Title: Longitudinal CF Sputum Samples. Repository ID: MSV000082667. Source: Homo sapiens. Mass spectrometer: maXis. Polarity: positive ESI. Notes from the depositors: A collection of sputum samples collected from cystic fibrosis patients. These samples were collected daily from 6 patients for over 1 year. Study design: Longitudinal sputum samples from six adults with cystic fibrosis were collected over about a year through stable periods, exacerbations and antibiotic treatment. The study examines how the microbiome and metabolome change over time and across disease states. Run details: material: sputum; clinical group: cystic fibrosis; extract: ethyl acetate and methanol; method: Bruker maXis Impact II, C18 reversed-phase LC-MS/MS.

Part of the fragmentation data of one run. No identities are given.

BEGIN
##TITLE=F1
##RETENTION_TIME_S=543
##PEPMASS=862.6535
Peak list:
  mass 184.073 | I 100
  mass 389.302 | I 24
  mass 605.565 | I 13
  mass 186.077 | I 12
  mass 185.074 | I 9
  mass 601.522 | I 8
  mass 859.709 | I 7
  mass 603.526 | I 7
  mass 859.741 | I 7
  mass 858.736 | I 7
  mass 474.370 | I 7
  mass 801.532 | I 5
  mass 86.096 | I 5
  mass 193.198 | I 5
  mass 657.820 | I 5
  mass 121.098 | I 4
  mass 721.643 | I 4
  mass 146.980 | I 4
  mass 128.115 | I 4
END

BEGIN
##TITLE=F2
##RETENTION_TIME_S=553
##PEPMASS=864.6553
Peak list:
  mass 184.072 | I 100
  mass 389.304 | I 26
  mass 185.080 | I 18
  mass 605.551 | I 18
  mass 264.274 | I 10
  mass 474.373 | I 9
  mass 361.267 | I 6
  mass 390.313 | I 6
  mass 186.079 | I 6
  mass 115.875 | I 6
  mass 603.537 | I 5
  mass 347.225 | I 5
  mass 489.235 | I 5
  mass 113.087 | I 5
  mass 681.576 | I 5
  mass 795.494 | I 5
  mass 133.104 | I 5
  mass 405.166 | I 5
  mass 109.100 | I 5
  mass 861.698 | I 5
  mass 590.388 | I 5
  mass 265.253 | I 4
  mass 604.517 | I 4
  mass 474.309 | I 4
  mass 204.087 | I 4
  mass 227.172 | I 4
  mass 862.651 | I 4
  mass 165.091 | I 4
END

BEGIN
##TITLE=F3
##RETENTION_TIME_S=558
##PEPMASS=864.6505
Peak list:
  mass 184.073 | I 100
  mass 390.304 | I 18
  mass 185.077 | I 16
  mass 605.550 | I 14
  mass 864.652 | I 13
  mass 389.317 | I 12
  mass 606.558 | I 10
  mass 603.525 | I 9
  mass 474.369 | I 8
  mass 600.438 | I 8
  mass 721.642 | I 8
  mass 862.661 | I 7
  mass 504.346 | I 7
  mass 722.664 | I 6
  mass 387.284 | I 6
  mass 118.083 | I 6
  mass 315.300 | I 6
  mass 186.083 | I 6
  mass 678.565 | I 6
  mass 673.606 | I 6
  mass 601.445 | I 5
  mass 808.486 | I 5
  mass 141.088 | I 5
  mass 466.351 | I 5
  mass 602.477 | I 5
  mass 679.612 | I 5
  mass 431.207 | I 5
  mass 805.605 | I 5
END

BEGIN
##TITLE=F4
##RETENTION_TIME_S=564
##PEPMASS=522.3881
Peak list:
  mass 350.377 | I 100
  mass 351.384 | I 26
  mass 184.075 | I 10
  mass 236.240 | I 10
  mass 163.077 | I 9
  mass 505.388 | I 8
  mass 123.115 | I 8
  mass 95.080 | I 8
  mass 123.096 | I 8
  mass 257.090 | I 7
  mass 335.354 | I 7
  mass 245.072 | I 6
  mass 249.151 | I 6
  mass 369.388 | I 6
  mass 185.078 | I 6
  mass 206.131 | I 6
  mass 237.242 | I 6
  mass 248.988 | I 6
  mass 433.349 | I 6
  mass 249.097 | I 5
  mass 352.391 | I 5
  mass 164.008 | I 5
  mass 463.408 | I 5
  mass 419.313 | I 5
  mass 251.130 | I 5
  mass 405.329 | I 5
  mass 368.383 | I 5
END

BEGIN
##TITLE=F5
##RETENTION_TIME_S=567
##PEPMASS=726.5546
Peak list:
  mass 542.488 | I 100
  mass 666.479 | I 92
  mass 339.289 | I 76
  mass 337.269 | I 53
  mass 184.074 | I 48
  mass 543.497 | I 47
  mass 361.273 | I 46
  mass 667.488 | I 46
  mass 146.982 | I 23
  mass 364.263 | I 14
  mass 585.521 | I 14
  mass 392.285 | I 13
  mass 362.277 | I 13
  mass 279.265 | I 11
  mass 587.539 | I 11
  mass 726.559 | I 11
  mass 135.115 | I 11
  mass 363.288 | I 10
  mass 338.272 | I 10
  mass 307.300 | I 9
  mass 586.533 | I 9
  mass 95.084 | I 7
  mass 520.507 | I 7
  mass 589.557 | I 6
  mass 544.495 | I 6
  mass 390.274 | I 6
  mass 668.484 | I 6
  mass 147.117 | I 5
END

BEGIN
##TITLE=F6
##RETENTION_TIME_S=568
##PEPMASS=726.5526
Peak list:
  mass 666.482 | I 100
  mass 542.490 | I 99
  mass 339.287 | I 61
  mass 337.272 | I 54
  mass 543.494 | I 44
  mass 667.484 | I 41
  mass 184.073 | I 39
  mass 361.273 | I 33
  mass 726.561 | I 19
  mass 146.982 | I 17
  mass 392.293 | I 11
  mass 362.277 | I 11
  mass 585.527 | I 10
  mass 587.540 | I 10
  mass 364.263 | I 10
  mass 544.490 | I 8
  mass 363.286 | I 8
  mass 668.490 | I 7
  mass 279.266 | I 6
  mass 340.295 | I 5
  mass 586.524 | I 5
  mass 111.082 | I 5
  mass 338.282 | I 5
  mass 119.086 | I 5
  mass 164.008 | I 5
  mass 390.279 | I 5
  mass 307.299 | I 5
  mass 147.119 | I 5
END

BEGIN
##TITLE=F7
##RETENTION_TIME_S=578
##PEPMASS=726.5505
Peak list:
  mass 337.274 | I 100
  mass 542.489 | I 100
  mass 339.288 | I 99
  mass 666.481 | I 88
  mass 361.273 | I 58
  mass 184.073 | I 54
  mass 667.491 | I 44
  mass 543.492 | I 38
  mass 585.520 | I 27
  mass 587.535 | I 27
  mass 392.291 | I 25
  mass 726.560 | I 24
  mass 363.283 | I 17
  mass 364.261 | I 17
  mass 146.981 | I 15
  mass 338.275 | I 13
  mass 362.279 | I 12
  mass 583.510 | I 12
  mass 340.301 | I 10
  mass 86.095 | I 9
  mass 279.268 | I 9
  mass 265.250 | I 9
  mass 669.485 | I 8
  mass 121.103 | I 8
  mass 588.541 | I 8
  mass 390.275 | I 7
  mass 307.294 | I 7
  mass 330.277 | I 7
END

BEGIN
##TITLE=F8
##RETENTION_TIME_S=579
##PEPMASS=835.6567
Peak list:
  mass 184.073 | I 100
  mass 361.273 | I 19
  mass 185.079 | I 10
  mass 146.981 | I 8
  mass 775.517 | I 8
  mass 776.590 | I 8
  mass 362.275 | I 8
  mass 832.589 | I 7
  mass 363.286 | I 7
  mass 833.594 | I 6
  mass 777.595 | I 5
  mass 649.518 | I 5
  mass 832.698 | I 5
  mass 695.634 | I 5
  mass 774.522 | I 5
  mass 474.371 | I 5
  mass 773.546 | I 4
  mass 773.504 | I 4
END

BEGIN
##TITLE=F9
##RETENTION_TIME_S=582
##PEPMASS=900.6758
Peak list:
  mass 184.074 | I 100
  mass 900.681 | I 17
  mass 898.670 | I 12
  mass 841.613 | I 11
  mass 839.596 | I 10
  mass 185.078 | I 8
  mass 842.603 | I 5
  mass 693.619 | I 5
  mass 695.656 | I 4
  mass 555.521 | I 4
  mass 840.598 | I 4
  mass 643.593 | I 4
END

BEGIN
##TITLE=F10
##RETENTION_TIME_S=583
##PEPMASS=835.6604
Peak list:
  mass 184.073 | I 100
  mass 835.665 | I 11
  mass 776.591 | I 10
  mass 361.272 | I 10
  mass 832.579 | I 8
  mass 185.073 | I 7
  mass 695.633 | I 6
  mass 833.580 | I 6
  mass 186.077 | I 5
  mass 362.275 | I 5
END

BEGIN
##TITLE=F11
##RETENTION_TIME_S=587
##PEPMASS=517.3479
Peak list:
  mass 361.192 | I 100
  mass 417.257 | I 52
  mass 305.130 | I 36
  mass 473.319 | I 33
  mass 517.349 | I 24
  mass 362.194 | I 16
  mass 306.138 | I 11
  mass 418.255 | I 11
  mass 474.318 | I 9
  mass 135.078 | I 7
  mass 165.053 | I 7
  mass 429.323 | I 7
  mass 291.238 | I 6
  mass 348.371 | I 6
  mass 255.118 | I 6
  mass 371.291 | I 6
  mass 495.293 | I 6
  mass 249.082 | I 6
  mass 419.260 | I 6
  mass 249.061 | I 5
  mass 123.076 | I 5
  mass 387.132 | I 5
  mass 132.093 | I 4
  mass 403.313 | I 4
END

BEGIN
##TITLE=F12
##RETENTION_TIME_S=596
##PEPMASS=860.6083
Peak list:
  mass 184.073 | I 100
  mass 518.491 | I 53
  mass 262.252 | I 42
  mass 519.492 | I 20
  mass 842.598 | I 13
  mass 500.480 | I 10
  mass 263.256 | I 9
  mass 185.077 | I 8
  mass 857.720 | I 8
  mass 858.728 | I 6
  mass 843.598 | I 5
  mass 856.717 | I 5
  mass 280.261 | I 4
END

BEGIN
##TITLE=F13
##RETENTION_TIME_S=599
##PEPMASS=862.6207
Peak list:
  mass 184.073 | I 100
  mass 518.494 | I 99
  mass 262.252 | I 66
  mass 519.493 | I 41
  mass 264.268 | I 29
  mass 500.482 | I 24
  mass 842.593 | I 19
  mass 520.501 | I 15
  mass 280.263 | I 10
  mass 843.596 | I 10
  mass 263.258 | I 9
  mass 501.484 | I 9
  mass 721.648 | I 7
  mass 389.300 | I 7
  mass 250.253 | I 7
  mass 185.074 | I 7
  mass 186.078 | I 6
  mass 844.598 | I 6
  mass 265.272 | I 5
  mass 858.729 | I 5
  mass 488.487 | I 4
  mass 282.277 | I 4
END

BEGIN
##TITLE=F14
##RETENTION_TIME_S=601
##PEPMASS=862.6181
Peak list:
  mass 184.073 | I 100
  mass 518.489 | I 92
  mass 262.250 | I 65
  mass 264.268 | I 40
  mass 519.497 | I 35
  mass 500.480 | I 20
  mass 842.600 | I 17
  mass 389.297 | I 15
  mass 263.262 | I 15
  mass 843.584 | I 11
  mass 185.077 | I 10
  mass 265.270 | I 9
  mass 501.487 | I 9
  mass 280.262 | I 8
  mass 520.510 | I 8
  mass 860.602 | I 8
  mass 282.281 | I 7
  mass 474.368 | I 5
  mass 93.070 | I 5
  mass 521.506 | I 5
  mass 502.490 | I 5
  mass 488.482 | I 5
  mass 390.296 | I 5
  mass 387.288 | I 4
END

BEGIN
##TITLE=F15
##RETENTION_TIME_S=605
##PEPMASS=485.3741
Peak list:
  mass 326.286 | I 100
  mass 268.295 | I 30
  mass 485.379 | I 15
  mass 327.288 | I 14
  mass 140.108 | I 9
  mass 116.054 | I 9
  mass 172.080 | I 8
  mass 382.367 | I 8
  mass 292.296 | I 8
  mass 380.342 | I 7
  mass 283.244 | I 7
  mass 336.369 | I 6
  mass 328.280 | I 5
  mass 483.352 | I 4
  mass 379.250 | I 4
  mass 309.261 | I 4
  mass 266.280 | I 4
END

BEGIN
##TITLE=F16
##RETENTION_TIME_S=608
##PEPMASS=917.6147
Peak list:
  mass 471.237 | I 100
  mass 184.073 | I 82
  mass 527.299 | I 67
  mass 415.182 | I 61
  mass 259.171 | I 55
  mass 563.217 | I 37
  mass 619.282 | I 30
  mass 637.301 | I 27
  mass 99.063 | I 26
  mass 675.364 | I 25
  mass 260.169 | I 25
  mass 528.298 | I 25
  mass 693.357 | I 24
  mass 416.174 | I 20
  mass 472.238 | I 20
  mass 479.279 | I 18
  mass 731.403 | I 18
  mass 337.273 | I 17
  mass 581.226 | I 16
  mass 305.993 | I 16
  mass 638.307 | I 16
  mass 732.433 | I 16
  mass 265.983 | I 16
  mass 550.208 | I 16
  mass 749.421 | I 15
  mass 391.333 | I 15
  mass 490.284 | I 15
  mass 476.253 | I 15
END

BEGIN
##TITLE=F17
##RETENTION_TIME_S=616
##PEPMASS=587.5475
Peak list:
  mass 587.548 | I 100
  mass 195.102 | I 8
  mass 488.413 | I 8
  mass 153.050 | I 7
  mass 441.222 | I 7
  mass 267.112 | I 7
  mass 137.096 | I 6
  mass 253.131 | I 6
  mass 329.157 | I 6
  mass 475.408 | I 6
  mass 552.387 | I 6
  mass 291.120 | I 6
  mass 399.328 | I 6
  mass 197.091 | I 6
  mass 471.200 | I 6
  mass 264.267 | I 5
  mass 585.465 | I 5
  mass 137.057 | I 5
  mass 297.128 | I 5
  mass 95.085 | I 5
  mass 467.463 | I 5
  mass 170.066 | I 5
  mass 326.266 | I 5
  mass 490.424 | I 5
  mass 585.556 | I 5
  mass 265.147 | I 4
  mass 184.073 | I 4
  mass 259.025 | I 4
END

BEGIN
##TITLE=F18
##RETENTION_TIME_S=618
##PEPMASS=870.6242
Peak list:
  mass 184.073 | I 100
  mass 811.556 | I 21
  mass 813.561 | I 15
  mass 814.572 | I 13
  mass 185.074 | I 12
  mass 146.980 | I 8
  mass 403.437 | I 8
  mass 99.114 | I 8
  mass 124.120 | I 8
  mass 868.649 | I 7
  mass 193.087 | I 7
  mass 283.993 | I 7
  mass 139.072 | I 7
  mass 267.104 | I 7
  mass 341.973 | I 7
  mass 109.100 | I 6
  mass 667.596 | I 6
  mass 569.337 | I 6
  mass 164.991 | I 6
  mass 815.599 | I 6
  mass 116.077 | I 6
  mass 276.134 | I 6
  mass 650.268 | I 6
  mass 669.574 | I 6
  mass 854.676 | I 6
  mass 809.604 | I 6
  mass 268.006 | I 6
  mass 813.737 | I 5
END

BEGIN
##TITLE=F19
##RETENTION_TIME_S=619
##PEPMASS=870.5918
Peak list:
  mass 184.072 | I 100
  mass 870.596 | I 97
  mass 811.561 | I 25
  mass 812.557 | I 13
  mass 181.045 | I 8
  mass 453.211 | I 7
  mass 141.134 | I 7
  mass 146.987 | I 7
  mass 669.613 | I 7
  mass 109.102 | I 7
  mass 814.590 | I 7
  mass 164.987 | I 6
  mass 185.077 | I 6
  mass 482.201 | I 6
  mass 573.386 | I 6
  mass 868.645 | I 6
  mass 868.708 | I 6
  mass 233.173 | I 6
  mass 441.272 | I 6
  mass 423.252 | I 6
  mass 426.246 | I 6
  mass 813.582 | I 6
  mass 99.081 | I 5
  mass 688.587 | I 5
  mass 530.302 | I 5
  mass 372.339 | I 5
  mass 293.291 | I 5
  mass 833.627 | I 5
END

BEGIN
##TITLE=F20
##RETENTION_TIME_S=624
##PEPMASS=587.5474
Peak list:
  mass 587.546 | I 100
  mass 184.072 | I 4
  mass 585.459 | I 4
  mass 240.100 | I 3
  mass 193.086 | I 2
  mass 181.092 | I 2
  mass 261.109 | I 2
  mass 529.424 | I 2
  mass 185.117 | I 2
  mass 195.061 | I 2
  mass 118.100 | I 2
  mass 137.129 | I 2
  mass 237.118 | I 2
  mass 197.080 | I 2
  mass 226.114 | I 2
  mass 251.118 | I 2
  mass 439.223 | I 2
  mass 109.108 | I 2
  mass 293.206 | I 2
  mass 137.095 | I 2
  mass 473.388 | I 2
  mass 146.057 | I 2
  mass 281.289 | I 2
  mass 349.086 | I 2
  mass 123.078 | I 2
  mass 525.418 | I 1
  mass 163.112 | I 1
  mass 417.352 | I 1
END

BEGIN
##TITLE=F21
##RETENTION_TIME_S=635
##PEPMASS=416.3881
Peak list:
  mass 416.384 | I 100
  mass 150.089 | I 16
  mass 164.102 | I 10
  mass 111.081 | I 10
  mass 195.110 | I 9
  mass 369.341 | I 9
  mass 118.086 | I 8
  mass 128.088 | I 8
  mass 183.069 | I 8
  mass 311.172 | I 7
  mass 179.108 | I 7
  mass 137.103 | I 7
  mass 237.104 | I 7
  mass 323.368 | I 7
  mass 322.311 | I 7
  mass 159.115 | I 7
  mass 150.143 | I 6
  mass 169.087 | I 6
  mass 217.083 | I 5
  mass 198.087 | I 5
  mass 265.146 | I 5
  mass 184.078 | I 5
  mass 223.136 | I 5
  mass 249.066 | I 5
  mass 109.109 | I 5
  mass 222.127 | I 5
  mass 116.071 | I 5
  mass 207.101 | I 4
END

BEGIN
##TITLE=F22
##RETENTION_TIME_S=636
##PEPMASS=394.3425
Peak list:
  mass 394.342 | I 100
  mass 134.097 | I 48
  mass 392.332 | I 10
  mass 322.244 | I 8
  mass 323.259 | I 8
  mass 101.057 | I 7
  mass 207.138 | I 6
  mass 210.134 | I 5
  mass 237.114 | I 5
  mass 163.114 | I 5
  mass 231.105 | I 4
  mass 231.210 | I 4
  mass 235.097 | I 4
  mass 317.140 | I 4
  mass 227.173 | I 4
  mass 307.201 | I 4
  mass 223.096 | I 3
  mass 263.076 | I 3
END

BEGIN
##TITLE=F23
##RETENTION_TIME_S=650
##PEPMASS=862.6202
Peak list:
  mass 520.506 | I 100
  mass 264.268 | I 79
  mass 184.072 | I 66
  mass 521.511 | I 35
  mass 502.501 | I 20
  mass 845.605 | I 19
  mass 860.618 | I 14
  mass 146.985 | I 13
  mass 844.615 | I 13
  mass 859.736 | I 12
  mass 538.518 | I 9
  mass 265.267 | I 8
  mass 859.611 | I 8
  mass 682.561 | I 8
  mass 522.511 | I 8
  mass 794.588 | I 8
  mass 387.280 | I 7
  mass 504.503 | I 7
  mass 860.677 | I 6
  mass 800.511 | I 6
  mass 655.557 | I 6
  mass 858.617 | I 6
  mass 185.073 | I 6
  mass 801.554 | I 6
  mass 305.974 | I 6
  mass 517.263 | I 6
  mass 264.324 | I 5
  mass 521.836 | I 5
END

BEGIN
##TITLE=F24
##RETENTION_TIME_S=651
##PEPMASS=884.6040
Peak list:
  mass 184.074 | I 100
  mass 884.608 | I 94
  mass 882.723 | I 16
  mass 185.074 | I 11
  mass 557.536 | I 9
  mass 880.694 | I 9
  mass 104.104 | I 8
  mass 305.976 | I 7
  mass 881.715 | I 7
  mass 538.548 | I 6
  mass 538.503 | I 5
  mass 556.519 | I 5
  mass 273.256 | I 4
  mass 109.098 | I 4
  mass 213.108 | I 4
END

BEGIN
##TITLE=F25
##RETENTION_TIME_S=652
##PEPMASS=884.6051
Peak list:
  mass 884.608 | I 100
  mass 184.073 | I 69
  mass 882.729 | I 9
  mass 557.531 | I 4
  mass 880.700 | I 4
  mass 556.550 | I 3
  mass 538.513 | I 3
  mass 195.097 | I 3
  mass 759.531 | I 3
  mass 841.599 | I 3
  mass 881.708 | I 3
  mass 251.125 | I 3
END

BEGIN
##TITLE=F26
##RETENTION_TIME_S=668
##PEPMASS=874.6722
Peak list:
  mass 184.073 | I 100
  mass 874.665 | I 7
  mass 872.629 | I 5
END

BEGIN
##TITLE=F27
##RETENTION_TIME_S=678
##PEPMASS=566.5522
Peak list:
  mass 264.268 | I 100
  mass 265.272 | I 33
  mass 252.266 | I 20
  mass 282.277 | I 20
  mass 299.302 | I 17
  mass 283.284 | I 13
  mass 236.239 | I 10
  mass 104.108 | I 9
  mass 172.084 | I 8
  mass 282.226 | I 7
  mass 133.098 | I 7
  mass 197.117 | I 7
  mass 263.238 | I 7
  mass 184.202 | I 7
  mass 209.081 | I 6
  mass 349.203 | I 6
  mass 451.304 | I 6
  mass 351.144 | I 6
  mass 449.384 | I 6
  mass 267.267 | I 6
  mass 211.057 | I 6
  mass 224.229 | I 6
  mass 327.336 | I 6
  mass 251.207 | I 6
  mass 266.267 | I 6
  mass 235.168 | I 6
  mass 309.323 | I 6
  mass 185.136 | I 6
END

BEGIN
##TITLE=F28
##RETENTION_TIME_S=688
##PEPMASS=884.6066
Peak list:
  mass 884.608 | I 100
  mass 184.073 | I 10
  mass 882.735 | I 2
  mass 881.723 | I 1
  mass 880.710 | I 1
  mass 479.273 | I 1
  mass 454.135 | I 1
  mass 185.075 | I 1
  mass 123.043 | I 1
  mass 546.520 | I 1
END

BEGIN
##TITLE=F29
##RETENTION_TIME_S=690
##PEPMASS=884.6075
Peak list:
  mass 884.608 | I 100
  mass 184.074 | I 15
  mass 185.077 | I 2
  mass 881.725 | I 1
  mass 283.018 | I 1
  mass 882.724 | I 1
  mass 546.514 | I 1
  mass 516.515 | I 1
  mass 880.727 | I 1
  mass 102.063 | I 1
  mass 143.013 | I 1
END

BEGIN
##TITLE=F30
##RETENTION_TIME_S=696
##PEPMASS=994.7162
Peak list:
  mass 994.707 | I 100
  mass 992.699 | I 29
  mass 795.621 | I 12
  mass 386.190 | I 8
  mass 992.774 | I 8
  mass 325.151 | I 7
  mass 264.270 | I 7
  mass 605.541 | I 7
  mass 794.598 | I 7
  mass 559.343 | I 7
  mass 186.076 | I 6
  mass 929.685 | I 6
  mass 125.086 | I 5
  mass 308.151 | I 5
  mass 326.089 | I 5
  mass 768.616 | I 5
  mass 595.218 | I 5
  mass 153.115 | I 5
  mass 925.717 | I 5
  mass 494.205 | I 5
  mass 451.258 | I 5
  mass 404.935 | I 4
  mass 521.499 | I 4
  mass 403.418 | I 4
  mass 297.080 | I 4
  mass 576.448 | I 4
END
